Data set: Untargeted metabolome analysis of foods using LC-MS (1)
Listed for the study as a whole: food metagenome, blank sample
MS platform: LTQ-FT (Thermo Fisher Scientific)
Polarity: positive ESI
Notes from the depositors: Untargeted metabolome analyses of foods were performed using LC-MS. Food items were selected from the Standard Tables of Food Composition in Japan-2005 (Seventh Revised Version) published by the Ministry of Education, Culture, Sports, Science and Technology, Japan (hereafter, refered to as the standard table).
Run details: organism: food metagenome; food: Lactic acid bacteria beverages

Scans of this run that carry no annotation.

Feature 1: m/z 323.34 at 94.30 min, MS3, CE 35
107.0638; 108 / 141.1599; 58 / 154.8621; 52 / 164.8429; 134 / 169.1584; 298 / 183.0689; 326 / 185.1994; 67 / 195.9381; 82 / 245.3676; 164 / 247.4022; 216 / 253.4080; 193 / 267.4517; 33 / 269.2817; 72 / 275.1835; 151 / 279.2277; 58 / 280.8441; 107 / 295.3355; 186 / 305.4232; 999

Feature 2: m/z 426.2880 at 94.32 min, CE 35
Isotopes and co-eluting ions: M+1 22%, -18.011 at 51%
213.1253; 72 / 229.1623; 73 / 253.2526; 95 / 269.1504; 117 / 278.2630; 86 / 281.1422; 288 / 313.2960; 65 / 339.3535; 291 / 341.4164; 75 / 359.3687; 82 / 364.3781; 59 / 366.3717; 111 / 367.2178; 138 / 380.2485; 80 / 389.7875; 77 / 391.1588; 135 / 408.1759; 999 / 409.3521; 260

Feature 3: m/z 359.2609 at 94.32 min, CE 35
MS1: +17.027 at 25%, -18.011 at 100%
233.2269; 46 / 251.3177; 243 / 265.2965; 102 / 315.2517; 45 / 323.2681; 50 / 341.2477; 999

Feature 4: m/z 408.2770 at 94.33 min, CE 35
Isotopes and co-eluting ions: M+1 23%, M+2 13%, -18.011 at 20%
163.0568; 93 / 211.2161; 124 / 251.1568; 102 / 323.2758; 246 / 328.3121; 111 / 331.1983; 187 / 341.2988; 441 / 349.0874; 132 / 355.2409; 203 / 359.2807; 317 / 367.2317; 215 / 372.3850; 153 / 373.0169; 157 / 376.7123; 94 / 377.3262; 224 / 381.0565; 93 / 390.1831; 999 / 391.1536; 664

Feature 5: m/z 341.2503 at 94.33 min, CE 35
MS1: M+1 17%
297.2369; 31 / 301.3217; 25 / 325.2032; 999 / 325.9478; 23

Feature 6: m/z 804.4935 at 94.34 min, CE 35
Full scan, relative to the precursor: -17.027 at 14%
213.7826; 239 / 343.1610; 306 / 369.3186; 586 / 617.4356; 177 / 639.6552; 210 / 683.0766; 999 / 717.3791; 659 / 785.4749; 350 / 787.5374; 812

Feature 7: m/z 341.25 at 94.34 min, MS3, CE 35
108.9314; 97 / 121.1190; 337 / 123.0765; 212 / 134.9910; 335 / 146.7442; 214 / 149.1084; 95 / 158.9510; 266 / 163.1347; 142 / 173.1135; 231 / 187.2230; 122 / 197.3294; 126 / 233.2332; 999 / 247.1887; 179 / 251.3463; 804 / 255.2700; 108 / 256.9157; 107 / 271.1090; 131 / 323.2880; 413

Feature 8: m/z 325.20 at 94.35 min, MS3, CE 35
143.1918; 29 / 151.1965; 27 / 171.0637; 50 / 179.2012; 52 / 182.8159; 32 / 184.2757; 62 / 185.0947; 45 / 205.1526; 85 / 207.0707; 38 / 210.9524; 28 / 225.3824; 110 / 241.2139; 35 / 247.2160; 218 / 249.3848; 46 / 271.4850; 27 / 279.2701; 70 / 283.4845; 39 / 307.3085; 999

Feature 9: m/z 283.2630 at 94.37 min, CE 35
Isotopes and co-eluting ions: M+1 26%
94.9765; 58 / 100.9571; 93 / 114.9992; 41 / 121.0510; 56 / 135.1094; 87 / 143.0609; 28 / 149.1741; 53 / 150.8910; 71 / 165.0167; 57 / 166.9861; 36 / 199.0056; 34 / 212.9031; 32 / 225.0177; 144 / 227.0745; 49 / 237.1422; 43 / 239.0517; 66 / 247.2346; 386 / 265.2666; 999

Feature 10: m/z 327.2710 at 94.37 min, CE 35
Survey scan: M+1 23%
128.9094; 35 / 158.2074; 22 / 213.0318; 50 / 214.2333; 61 / 231.0494; 28 / 242.0649; 40 / 249.2941; 25 / 250.1739; 96 / 279.1697; 107 / 282.2342; 74 / 297.1488; 152 / 310.1416; 999 / 311.2570; 88 / 318.7605; 27

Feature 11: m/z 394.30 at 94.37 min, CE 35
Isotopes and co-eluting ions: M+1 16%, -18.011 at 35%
150.9429; 159 / 155.1801; 354 / 189.1095; 315 / 201.2252; 692 / 221.1877; 300 / 266.0877; 195 / 278.2645; 597 / 282.1252; 233 / 316.8420; 156 / 326.9854; 862 / 338.3847; 153 / 340.8980; 208 / 345.0566; 363 / 352.8202; 410 / 369.8593; 181 / 370.6767; 187 / 376.3627; 999 / 377.2714; 417

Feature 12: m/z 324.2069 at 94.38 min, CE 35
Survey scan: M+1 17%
212.0301; 34 / 268.1756; 999

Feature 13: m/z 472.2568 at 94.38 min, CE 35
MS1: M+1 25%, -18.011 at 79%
156.9999; 215 / 177.0393; 213 / 199.0936; 427 / 213.1354; 641 / 247.0403; 190 / 277.2062; 320 / 350.2820; 387 / 361.3029; 222 / 363.2451; 276 / 369.1939; 124 / 379.0470; 299 / 381.0759; 999 / 397.2410; 265 / 418.6983; 559 / 422.9236; 621 / 431.4291; 133 / 439.1560; 162 / 454.3939; 859

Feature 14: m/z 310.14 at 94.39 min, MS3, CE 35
117.1309; 360 / 129.9617; 169 / 141.2357; 315 / 142.1463; 899 / 155.2257; 154 / 171.9882; 485 / 200.2082; 421 / 219.4851; 999 / 224.3380; 139 / 226.9299; 179 / 268.3130; 730 / 282.2216; 452 / 292.3069; 810

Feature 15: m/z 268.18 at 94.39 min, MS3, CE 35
212.1488; 999 / 252.1905; 55

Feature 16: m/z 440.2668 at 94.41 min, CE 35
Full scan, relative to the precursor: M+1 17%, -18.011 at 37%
169.1489; 648 / 192.8326; 215 / 245.1299; 253 / 277.0749; 273 / 330.1314; 196 / 336.3668; 244 / 338.9786; 133 / 340.8341; 610 / 351.2744; 138 / 357.1531; 157 / 366.3123; 376 / 384.3366; 177 / 393.0724; 138 / 394.3308; 388 / 404.9563; 999 / 421.8963; 742 / 422.4990; 752 / 423.2267; 129

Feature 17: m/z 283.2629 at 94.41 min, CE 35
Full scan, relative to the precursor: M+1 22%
94.8767; 63 / 100.9242; 51 / 111.1078; 84 / 114.9481; 30 / 121.1327; 67 / 135.0210; 60 / 149.0825; 65 / 163.0293; 42 / 165.1245; 84 / 167.1274; 54 / 171.0670; 51 / 181.0775; 32 / 184.8326; 55 / 219.2777; 35 / 222.8010; 40 / 224.8542; 43 / 247.1945; 400 / 265.2560; 999

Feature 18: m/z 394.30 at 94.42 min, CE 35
138.9871; 57 / 191.1585; 93 / 238.7693; 183 / 247.0721; 204 / 250.9661; 86 / 286.6842; 62 / 295.6743; 107 / 300.3605; 36 / 307.0627; 93 / 316.9247; 74 / 359.1497; 246 / 363.3136; 460 / 375.0580; 133 / 376.1698; 999 / 377.0578; 415

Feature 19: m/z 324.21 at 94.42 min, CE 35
212.1736; 20 / 268.1329; 999

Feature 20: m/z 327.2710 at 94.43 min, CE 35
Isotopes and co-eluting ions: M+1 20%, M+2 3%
108.9910; 30 / 128.9494; 34 / 142.8563; 38 / 158.0291; 22 / 200.1752; 37 / 228.1733; 55 / 249.2114; 35 / 250.1815; 65 / 268.0733; 24 / 279.2504; 72 / 291.0636; 21 / 292.2950; 56 / 297.0848; 133 / 310.2076; 999 / 311.0893; 43

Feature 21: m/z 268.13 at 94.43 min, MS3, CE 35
212.1322; 999 / 252.1312; 50

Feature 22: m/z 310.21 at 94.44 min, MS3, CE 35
126.8952; 135 / 129.9007; 82 / 142.2232; 108 / 143.0808; 89 / 150.9518; 71 / 155.1468; 291 / 156.0932; 185 / 169.0323; 68 / 196.1861; 82 / 214.1027; 165 / 228.0068; 69 / 240.1589; 117 / 242.1671; 78 / 264.1627; 163 / 267.5857; 84 / 280.8896; 71 / 282.1672; 999 / 292.3189; 733

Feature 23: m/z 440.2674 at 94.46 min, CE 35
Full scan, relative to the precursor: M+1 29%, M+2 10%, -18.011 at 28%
167.0271; 83 / 221.2209; 102 / 255.1679; 87 / 263.3100; 295 / 265.2252; 86 / 298.2813; 80 / 351.3697; 205 / 353.0138; 84 / 358.6785; 87 / 381.4134; 86 / 383.9633; 142 / 386.8501; 199 / 388.9511; 290 / 393.8898; 92 / 403.9907; 93 / 417.0376; 93 / 422.0304; 999 / 423.2662; 296

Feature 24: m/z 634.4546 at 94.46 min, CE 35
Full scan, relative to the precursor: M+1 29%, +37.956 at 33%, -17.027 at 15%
379.0420; 22 / 491.2697; 22 / 529.5359; 24 / 573.2739; 38 / 599.5779; 22 / 616.5380; 115 / 617.3926; 999

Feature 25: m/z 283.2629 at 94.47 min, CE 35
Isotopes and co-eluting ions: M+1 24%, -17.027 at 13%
95.0815; 42 / 100.9303; 35 / 114.9746; 45 / 121.0498; 39 / 134.9662; 96 / 149.0796; 75 / 151.0733; 34 / 163.0472; 70 / 168.9974; 42 / 177.0018; 54 / 184.9812; 59 / 199.1197; 39 / 213.1071; 41 / 225.1597; 198 / 227.0858; 40 / 239.1267; 90 / 247.2477; 505 / 265.2521; 999

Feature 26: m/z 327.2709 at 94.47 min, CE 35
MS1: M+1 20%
200.0001; 31 / 214.2346; 88 / 228.1235; 74 / 250.1263; 59 / 267.9131; 27 / 279.1877; 46 / 282.3222; 42 / 291.9665; 36 / 297.1138; 98 / 310.2286; 999 / 311.1980; 60

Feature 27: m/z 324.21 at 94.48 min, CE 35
212.0857; 31 / 268.1724; 999

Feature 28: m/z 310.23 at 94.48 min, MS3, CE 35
115.0002; 109 / 128.9771; 160 / 129.9313; 211 / 130.8093; 212 / 141.9669; 168 / 144.1130; 108 / 154.9796; 193 / 156.0819; 97 / 169.2111; 263 / 169.9899; 168 / 171.1035; 95 / 196.2205; 261 / 197.0474; 100 / 228.3533; 149 / 242.2144; 108 / 282.1613; 963 / 292.4197; 999 / 300.0419; 100

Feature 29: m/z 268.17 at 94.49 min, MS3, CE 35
212.1258; 999 / 252.2153; 62

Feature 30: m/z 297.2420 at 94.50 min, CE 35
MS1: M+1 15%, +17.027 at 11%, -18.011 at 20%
139.1097; 49 / 152.9771; 32 / 197.0905; 34 / 221.0606; 28 / 239.2043; 94 / 243.1554; 54 / 251.3079; 21 / 261.0934; 56 / 279.1391; 999

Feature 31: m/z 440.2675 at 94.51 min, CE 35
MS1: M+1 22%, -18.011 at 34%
132.9971; 102 / 145.0872; 96 / 253.1270; 70 / 277.2126; 81 / 299.1682; 48 / 353.0057; 88 / 365.7625; 76 / 369.4569; 113 / 371.3271; 103 / 386.9266; 111 / 391.0170; 127 / 397.3732; 50 / 398.2461; 50 / 404.0695; 83 / 405.1427; 53 / 422.1231; 999 / 423.1477; 195 / 430.8086; 70

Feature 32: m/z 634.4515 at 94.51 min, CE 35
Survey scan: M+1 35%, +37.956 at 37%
177.1620; 23 / 235.1075; 28 / 291.1710; 57 / 312.9758; 31 / 335.1646; 83 / 491.2150; 30 / 517.2092; 23 / 529.3337; 48 / 598.4009; 24 / 616.3298; 39 / 617.3850; 999

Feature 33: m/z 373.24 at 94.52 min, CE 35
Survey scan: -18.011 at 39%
120.8352; 29 / 215.1029; 123 / 241.2230; 61 / 250.9768; 34 / 273.2065; 105 / 279.1106; 147 / 281.1501; 197 / 299.1046; 30 / 300.0068; 67 / 322.8729; 81 / 327.0683; 62 / 330.3993; 36 / 332.3445; 66 / 336.9168; 109 / 338.2685; 46 / 354.6597; 457 / 355.3840; 999 / 356.3552; 37

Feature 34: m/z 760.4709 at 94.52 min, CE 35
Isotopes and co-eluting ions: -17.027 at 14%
237.2853; 40 / 264.9480; 50 / 401.2061; 43 / 418.3937; 22 / 439.4788; 41 / 479.3062; 27 / 487.8191; 32 / 505.2465; 59 / 507.5735; 27 / 524.2350; 23 / 639.1683; 126 / 655.5873; 46 / 656.2374; 47 / 699.9754; 38 / 714.0997; 48 / 725.4753; 24 / 742.6625; 252 / 743.3892; 999

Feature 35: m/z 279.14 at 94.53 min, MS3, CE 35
95.0411; 158 / 96.8458; 104 / 109.0287; 61 / 120.8153; 73 / 125.1589; 67 / 132.7489; 65 / 135.1391; 114 / 137.0500; 117 / 139.1042; 59 / 147.1025; 72 / 169.0021; 155 / 183.0593; 269 / 203.2682; 670 / 221.2392; 999 / 235.2755; 88 / 237.1843; 763 / 243.1768; 211 / 261.2470; 730

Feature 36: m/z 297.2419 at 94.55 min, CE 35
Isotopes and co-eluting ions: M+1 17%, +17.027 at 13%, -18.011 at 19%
139.1749; 40 / 197.1070; 33 / 221.2173; 38 / 237.2921; 27 / 239.1716; 116 / 243.2318; 44 / 261.0448; 61 / 279.1206; 999

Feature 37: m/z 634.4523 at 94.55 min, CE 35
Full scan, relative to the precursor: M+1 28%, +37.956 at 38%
247.2086; 33 / 285.0781; 24 / 291.2834; 79 / 306.9609; 23 / 308.9953; 23 / 317.2796; 52 / 329.3068; 54 / 335.1066; 42 / 353.2089; 46 / 393.0467; 22 / 424.4131; 34 / 491.5024; 53 / 529.4036; 29 / 538.8544; 71 / 566.9615; 32 / 573.6621; 84 / 616.3893; 145 / 617.4392; 999

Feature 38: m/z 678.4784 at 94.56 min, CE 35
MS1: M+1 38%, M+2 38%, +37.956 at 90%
283.3140; 42 / 291.1028; 25 / 309.0441; 33 / 323.2377; 61 / 335.0840; 76 / 353.1597; 36 / 378.8470; 35 / 421.2230; 30 / 447.1521; 33 / 535.0754; 24 / 535.6976; 30 / 573.4310; 65 / 617.3634; 50 / 632.0143; 30 / 643.4719; 55 / 654.8213; 82 / 659.7187; 52 / 661.3317; 999

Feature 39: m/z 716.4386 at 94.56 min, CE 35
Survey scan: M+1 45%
222.8729; 27 / 251.0717; 24 / 308.8120; 32 / 342.1232; 50 / 352.3953; 37 / 397.2178; 37 / 399.2136; 30 / 416.7757; 26 / 417.4084; 30 / 418.8771; 47 / 428.9440; 50 / 526.1111; 51 / 575.6326; 87 / 593.4997; 30 / 594.1702; 40 / 595.2178; 115 / 697.5808; 51 / 699.3029; 999

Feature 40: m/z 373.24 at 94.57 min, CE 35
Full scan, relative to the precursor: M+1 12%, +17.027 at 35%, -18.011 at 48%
159.1230; 95 / 171.1524; 98 / 182.9008; 74 / 224.8865; 88 / 228.9187; 101 / 241.0706; 74 / 258.9170; 71 / 261.1799; 130 / 273.0877; 124 / 280.7694; 190 / 299.2379; 56 / 301.6843; 71 / 314.0208; 142 / 323.3238; 126 / 337.2402; 459 / 354.4297; 238 / 355.2719; 999 / 356.2562; 130

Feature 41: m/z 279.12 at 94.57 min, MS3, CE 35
93.0718; 84 / 123.1672; 130 / 133.0335; 205 / 137.0023; 261 / 144.9048; 103 / 147.0414; 353 / 159.3708; 95 / 161.2849; 117 / 177.4213; 126 / 183.1189; 340 / 197.1611; 167 / 203.1772; 416 / 219.2400; 171 / 221.2350; 999 / 235.1594; 125 / 237.2848; 668 / 243.0367; 122 / 261.1302; 679

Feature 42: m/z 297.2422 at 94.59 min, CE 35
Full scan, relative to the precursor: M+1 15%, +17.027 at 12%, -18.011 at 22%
139.0170; 24 / 152.9783; 23 / 197.0616; 65 / 221.1159; 22 / 237.2074; 34 / 239.2503; 138 / 243.0507; 24 / 261.1971; 42 / 279.1642; 999

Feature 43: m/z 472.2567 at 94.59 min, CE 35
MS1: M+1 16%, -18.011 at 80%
174.9658; 53 / 180.1672; 112 / 203.0930; 70 / 261.9730; 66 / 327.2422; 89 / 328.3083; 54 / 342.0744; 96 / 351.4072; 62 / 357.4238; 80 / 385.2032; 52 / 396.8519; 74 / 401.1834; 111 / 405.2816; 81 / 419.0930; 69 / 423.0425; 155 / 437.0035; 67 / 453.0440; 124 / 454.3130; 999

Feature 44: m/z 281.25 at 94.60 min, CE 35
94.9216; 54 / 108.9362; 79 / 124.9625; 40 / 136.8986; 55 / 147.0750; 44 / 148.9962; 55 / 168.9931; 101 / 182.9232; 311 / 192.9788; 69 / 223.2019; 66 / 235.0736; 72 / 237.0325; 47 / 239.1292; 999 / 245.2221; 421 / 250.0603; 75 / 263.2227; 605 / 264.2220; 69 / 265.1650; 76

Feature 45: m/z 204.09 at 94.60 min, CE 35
97.1300; 21 / 113.9812; 409 / 125.9893; 431 / 126.8730; 47 / 138.0399; 142 / 143.9495; 999 / 145.0677; 73 / 149.9518; 79 / 156.1456; 154 / 161.8473; 30 / 168.0124; 625 / 186.0531; 351

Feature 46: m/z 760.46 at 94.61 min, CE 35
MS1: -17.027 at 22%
255.3091; 30 / 309.0557; 35 / 373.1778; 115 / 376.0434; 50 / 417.1506; 84 / 459.4966; 38 / 464.2319; 30 / 503.0510; 25 / 505.0206; 71 / 532.4829; 32 / 593.1124; 28 / 603.5483; 24 / 639.2840; 206 / 645.2234; 35 / 652.3674; 27 / 676.7863; 28 / 742.0233; 65 / 743.3653; 999

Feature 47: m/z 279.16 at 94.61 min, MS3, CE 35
90.9057; 92 / 94.9943; 80 / 96.9673; 338 / 108.9684; 197 / 122.9344; 83 / 137.1386; 130 / 139.2063; 130 / 169.2219; 212 / 173.2630; 193 / 174.9978; 65 / 182.9903; 812 / 200.8277; 67 / 203.2189; 349 / 221.1914; 802 / 233.2541; 141 / 237.1426; 678 / 243.2704; 275 / 261.2354; 999

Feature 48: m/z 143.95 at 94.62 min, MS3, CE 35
125.9347; 999

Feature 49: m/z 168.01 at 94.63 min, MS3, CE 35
80.0653; 39 / 81.8721; 49 / 96.1839; 89 / 98.9069; 23 / 108.0192; 118 / 109.4129; 202 / 110.0790; 751 / 122.2851; 113 / 125.9907; 999 / 126.9414; 102 / 137.9741; 217 / 140.0123; 106 / 150.0887; 374

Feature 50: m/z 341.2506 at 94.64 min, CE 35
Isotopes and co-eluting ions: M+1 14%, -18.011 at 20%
120.8596; 37 / 135.0163; 22 / 143.0022; 53 / 155.1320; 20 / 165.0939; 26 / 169.0265; 25 / 173.1057; 26 / 183.1173; 35 / 196.9849; 25 / 207.2560; 32 / 210.8593; 63 / 244.9477; 24 / 246.3072; 20 / 247.2727; 58 / 295.1976; 28 / 299.2397; 32 / 305.2466; 70 / 323.3538; 999

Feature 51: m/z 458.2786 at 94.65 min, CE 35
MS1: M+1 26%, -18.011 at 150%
226.0363; 463 / 284.3423; 375 / 285.2021; 963 / 313.3555; 438 / 353.3423; 375 / 361.2476; 158 / 363.1633; 268 / 394.2832; 75 / 395.1838; 195 / 411.4591; 158 / 437.4864; 537 / 439.4827; 179 / 440.3967; 502 / 441.4383; 999

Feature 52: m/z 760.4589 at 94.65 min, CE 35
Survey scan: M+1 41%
249.0929; 30 / 251.2614; 87 / 269.1506; 31 / 373.1903; 59 / 425.7745; 36 / 535.6324; 23 / 595.5690; 26 / 616.8436; 28 / 639.3593; 200 / 645.8505; 48 / 655.3659; 65 / 683.6775; 52 / 713.8146; 39 / 725.2256; 32 / 741.9002; 62 / 743.3203; 999

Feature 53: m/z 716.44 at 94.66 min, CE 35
203.9464; 23 / 302.3771; 30 / 309.2108; 30 / 373.2031; 51 / 375.3176; 30 / 459.2277; 39 / 461.3996; 55 / 542.7996; 46 / 575.7198; 132 / 595.3410; 172 / 611.2912; 26 / 654.3860; 24 / 655.0807; 42 / 655.9442; 35 / 660.6127; 33 / 677.8969; 29 / 681.2546; 31 / 699.2014; 999

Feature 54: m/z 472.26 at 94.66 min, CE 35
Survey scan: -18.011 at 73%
225.1422; 285 / 238.0099; 272 / 246.0379; 79 / 329.2750; 72 / 362.3991; 105 / 381.3568; 128 / 386.2773; 89 / 402.7475; 298 / 419.1157; 279 / 422.8138; 316 / 426.0630; 515 / 430.9833; 407 / 436.4381; 123 / 441.3666; 318 / 449.1021; 170 / 454.1149; 999 / 455.1430; 687 / 455.7582; 199

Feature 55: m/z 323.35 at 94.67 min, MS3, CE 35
120.9197; 174 / 155.0929; 161 / 159.1230; 67 / 163.0365; 190 / 170.9997; 142 / 193.3452; 187 / 251.6721; 336 / 261.1358; 166 / 267.0250; 344 / 271.7179; 61 / 287.0696; 91 / 287.7252; 178 / 293.4626; 55 / 305.2812; 999

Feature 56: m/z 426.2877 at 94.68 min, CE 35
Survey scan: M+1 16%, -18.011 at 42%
149.1577; 70 / 181.1382; 73 / 199.1241; 67 / 269.2885; 71 / 322.1921; 162 / 339.3368; 88 / 354.1104; 135 / 357.2578; 184 / 366.2307; 290 / 384.9722; 201 / 394.1227; 128 / 395.4706; 154 / 405.0315; 112 / 406.4038; 81 / 407.4727; 131 / 408.0832; 999 / 408.8898; 216 / 409.5037; 89

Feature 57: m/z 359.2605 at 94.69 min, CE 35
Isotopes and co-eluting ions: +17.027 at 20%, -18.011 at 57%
247.2436; 29 / 251.2091; 337 / 315.3703; 29 / 323.2761; 34 / 341.3345; 999

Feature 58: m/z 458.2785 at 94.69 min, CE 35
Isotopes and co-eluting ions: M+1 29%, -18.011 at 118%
141.1830; 209 / 186.1986; 288 / 201.2367; 228 / 205.1881; 253 / 217.0851; 195 / 255.2137; 358 / 286.0753; 307 / 311.1259; 114 / 397.0669; 280 / 409.3196; 330 / 416.2808; 174 / 421.8867; 206 / 422.9432; 399 / 427.2405; 526 / 431.9641; 149 / 439.0782; 484 / 440.0471; 999 / 441.3460; 280

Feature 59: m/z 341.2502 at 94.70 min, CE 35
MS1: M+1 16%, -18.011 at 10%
135.0735; 21 / 148.8822; 25 / 159.0417; 24 / 165.0660; 24 / 168.8700; 52 / 173.1465; 33 / 191.0672; 28 / 210.9162; 34 / 247.2112; 92 / 251.1237; 28 / 253.1070; 52 / 261.7578; 25 / 263.3106; 42 / 281.2685; 46 / 295.2927; 28 / 305.2789; 29 / 323.3230; 999 / 332.3265; 28

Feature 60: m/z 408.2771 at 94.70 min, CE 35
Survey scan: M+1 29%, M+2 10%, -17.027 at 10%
126.9060; 126 / 128.9236; 102 / 132.9559; 166 / 174.8029; 83 / 183.0408; 108 / 215.0542; 222 / 229.0364; 66 / 265.1460; 166 / 316.3263; 110 / 323.6592; 196 / 341.3740; 134 / 359.0521; 107 / 362.2572; 226 / 367.2770; 66 / 370.4561; 136 / 373.3568; 287 / 376.9241; 101 / 390.2050; 999

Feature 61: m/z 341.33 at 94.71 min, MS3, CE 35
106.9756; 64 / 130.9651; 72 / 135.1291; 265 / 144.9359; 84 / 159.0096; 213 / 173.0482; 203 / 177.1489; 82 / 187.3596; 93 / 201.2683; 84 / 215.0899; 74 / 229.2298; 113 / 233.2477; 541 / 247.0995; 203 / 251.3033; 999 / 257.1140; 83 / 259.3171; 74 / 313.3705; 109 / 323.2750; 500

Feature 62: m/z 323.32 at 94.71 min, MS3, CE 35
119.1139; 69 / 142.9152; 50 / 155.1430; 141 / 158.9732; 74 / 163.1509; 107 / 169.2043; 339 / 177.0508; 85 / 179.0021; 250 / 183.1982; 245 / 205.2752; 31 / 207.2522; 76 / 245.6424; 71 / 247.1659; 137 / 263.2034; 65 / 267.4656; 35 / 285.2225; 67 / 303.5328; 89 / 305.3709; 999

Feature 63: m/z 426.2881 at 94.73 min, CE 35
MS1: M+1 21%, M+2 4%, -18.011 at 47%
137.1245; 121 / 233.1213; 52 / 234.0287; 49 / 255.0129; 102 / 265.0673; 94 / 281.2542; 99 / 285.3503; 50 / 313.2184; 52 / 338.8365; 59 / 354.3652; 106 / 356.2646; 112 / 359.3047; 82 / 363.0427; 53 / 380.3459; 121 / 390.2633; 190 / 391.0470; 146 / 408.0711; 999 / 409.2964; 259

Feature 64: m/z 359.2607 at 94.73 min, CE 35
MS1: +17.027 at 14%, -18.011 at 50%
247.2271; 54 / 251.3098; 399 / 315.3022; 54 / 323.3420; 23 / 341.2565; 999

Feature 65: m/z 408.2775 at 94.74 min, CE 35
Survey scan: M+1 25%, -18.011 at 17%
146.9343; 314 / 174.9326; 177 / 191.2141; 210 / 212.9370; 258 / 219.1440; 196 / 267.2808; 506 / 313.3044; 326 / 340.9897; 185 / 343.1860; 381 / 351.1142; 199 / 355.3138; 202 / 359.1346; 999 / 362.1241; 135 / 366.9082; 470 / 373.4137; 399 / 389.4611; 147 / 390.4075; 672 / 391.2882; 187

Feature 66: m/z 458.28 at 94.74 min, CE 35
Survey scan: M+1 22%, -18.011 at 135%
148.9715; 95 / 218.8727; 63 / 236.0571; 99 / 268.1402; 66 / 273.1666; 54 / 311.1118; 80 / 327.1698; 66 / 347.0488; 70 / 377.3562; 53 / 393.4633; 117 / 409.2972; 182 / 414.7430; 53 / 416.3360; 54 / 422.1047; 63 / 427.2359; 104 / 439.0458; 53 / 440.2008; 999 / 441.2667; 443

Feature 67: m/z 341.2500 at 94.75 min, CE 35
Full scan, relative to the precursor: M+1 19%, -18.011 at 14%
142.9005; 57 / 146.9480; 28 / 169.0694; 29 / 173.0602; 27 / 195.1409; 24 / 211.1048; 45 / 226.9746; 22 / 245.3070; 36 / 270.9930; 25 / 280.2023; 28 / 281.1700; 20 / 295.2653; 38 / 305.2341; 28 / 323.3337; 999

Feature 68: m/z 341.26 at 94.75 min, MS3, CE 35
106.9194; 147 / 108.9206; 69 / 120.8925; 206 / 137.2811; 79 / 145.0533; 93 / 149.0720; 155 / 158.8763; 161 / 172.9801; 381 / 203.1987; 90 / 215.1033; 109 / 227.3991; 260 / 229.1932; 129 / 233.1902; 670 / 242.9552; 67 / 247.2035; 191 / 251.3615; 999 / 299.2826; 71 / 323.2592; 472

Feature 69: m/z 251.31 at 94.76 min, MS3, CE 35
76.9814; 180 / 79.1968; 365 / 80.9821; 327 / 85.2394; 194 / 88.7042; 152 / 95.0674; 146 / 97.0172; 300 / 109.0362; 852 / 110.9450; 226 / 120.9972; 999 / 135.0805; 471 / 137.1227; 113 / 141.1130; 192 / 149.1877; 585 / 151.3167; 553 / 153.1001; 136 / 177.1653; 550 / 233.3667; 124

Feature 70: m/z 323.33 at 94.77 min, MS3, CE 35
146.9966; 82 / 156.9272; 88 / 163.0540; 81 / 169.0997; 266 / 178.8849; 71 / 183.1978; 166 / 185.3389; 68 / 197.2786; 152 / 245.2693; 235 / 247.3621; 407 / 251.1425; 112 / 263.3943; 195 / 274.9260; 83 / 281.3123; 85 / 283.5699; 99 / 287.1188; 103 / 295.0430; 141 / 305.3076; 999

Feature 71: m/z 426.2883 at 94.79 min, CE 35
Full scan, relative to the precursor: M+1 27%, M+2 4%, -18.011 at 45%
130.9281; 87 / 187.1541; 75 / 232.0256; 132 / 245.3027; 122 / 281.2065; 550 / 324.1992; 110 / 339.3555; 269 / 366.2892; 268 / 378.2137; 84 / 380.3920; 311 / 382.7603; 79 / 390.3415; 290 / 391.0862; 452 / 395.2763; 169 / 398.3268; 149 / 408.2057; 999 / 409.3280; 81 / 416.8145; 154

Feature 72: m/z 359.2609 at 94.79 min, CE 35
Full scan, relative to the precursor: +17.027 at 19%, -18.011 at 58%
247.1735; 56 / 251.2852; 290 / 265.1815; 141 / 315.1539; 24 / 323.1974; 24 / 341.2865; 999

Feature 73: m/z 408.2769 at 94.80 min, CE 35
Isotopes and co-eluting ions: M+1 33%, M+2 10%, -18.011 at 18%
153.1887; 74 / 174.8623; 64 / 183.1054; 109 / 253.1640; 79 / 267.0816; 71 / 301.2207; 95 / 313.3313; 140 / 320.3016; 87 / 323.0198; 150 / 340.1961; 104 / 341.0417; 97 / 341.8292; 106 / 343.3116; 297 / 358.9770; 190 / 367.3525; 333 / 372.9354; 294 / 390.1971; 999 / 391.3216; 134

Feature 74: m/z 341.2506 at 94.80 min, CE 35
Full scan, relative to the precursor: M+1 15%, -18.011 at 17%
108.9686; 22 / 110.9042; 37 / 121.1277; 31 / 230.9057; 38 / 249.2275; 64 / 255.1439; 22 / 297.2452; 22 / 307.2480; 98 / 325.3272; 999
